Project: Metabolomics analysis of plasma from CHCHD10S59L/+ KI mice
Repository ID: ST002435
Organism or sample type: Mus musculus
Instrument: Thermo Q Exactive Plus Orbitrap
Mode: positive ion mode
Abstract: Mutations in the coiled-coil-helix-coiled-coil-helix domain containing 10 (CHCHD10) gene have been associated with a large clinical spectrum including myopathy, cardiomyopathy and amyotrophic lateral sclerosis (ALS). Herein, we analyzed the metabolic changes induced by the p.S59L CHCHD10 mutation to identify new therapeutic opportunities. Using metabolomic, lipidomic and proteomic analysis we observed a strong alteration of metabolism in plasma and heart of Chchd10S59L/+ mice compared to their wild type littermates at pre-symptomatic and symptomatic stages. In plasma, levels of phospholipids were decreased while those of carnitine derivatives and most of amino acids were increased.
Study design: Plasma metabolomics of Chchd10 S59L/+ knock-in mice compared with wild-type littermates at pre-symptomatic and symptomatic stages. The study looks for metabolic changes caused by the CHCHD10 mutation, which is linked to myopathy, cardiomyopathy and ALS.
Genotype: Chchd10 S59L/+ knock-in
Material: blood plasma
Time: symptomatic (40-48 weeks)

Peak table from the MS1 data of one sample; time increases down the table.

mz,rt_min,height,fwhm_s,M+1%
325.250,17.85,4.3e5,2,-
161.970,17.85,3.6e5,1,-
141.984,17.85,3.4e5,1,-
184.986,17.85,1.2e6,1,-
151.036,17.85,4.8e5,1,-
140.996,17.85,3.9e5,1,-
170.118,17.85,3.4e5,7,-
120.102,17.88,4.7e5,39,-
129.066,17.88,3.7e5,7,-
258.111,17.89,6.7e5,5,7
84.960,17.89,5.5e5,8,-
102.056,17.89,6.1e5,1,-
179.129,17.89,5.0e5,3,21
357.251,17.90,4.2e5,3,18
355.013,17.90,3.8e5,23,15
102.056,17.92,7.2e5,2,-
132.066,17.92,7.5e5,3,-
60.045,17.93,4.5e5,15,-
74.061,17.93,4.1e5,4,-
84.960,17.94,4.5e5,9,-
187.072,17.94,3.8e5,9,-
217.083,17.95,8.6e5,35,-
119.090,17.95,8.0e5,38,-
102.056,17.95,7.7e5,2,-
112.076,17.95,5.8e5,16,-
61.041,17.96,7.7e5,15,-
177.088,17.96,2.1e6,20,-
237.097,17.98,4.2e5,19,-
296.654,17.98,3.1e5,2,33
102.056,17.99,8.2e5,5,-
411.649,17.99,4.5e5,3,33
191.103,17.99,8.9e5,18,-
112.076,17.99,6.1e5,3,-
249.109,17.99,3.8e5,17,-
289.646,17.99,3.1e5,3,26
160.061,18.00,1.5e6,35,-
282.280,18.00,3.0e5,3,-
271.141,18.01,1.3e6,3,13
132.066,18.01,7.7e5,3,-
551.323,18.01,5.2e5,5,56
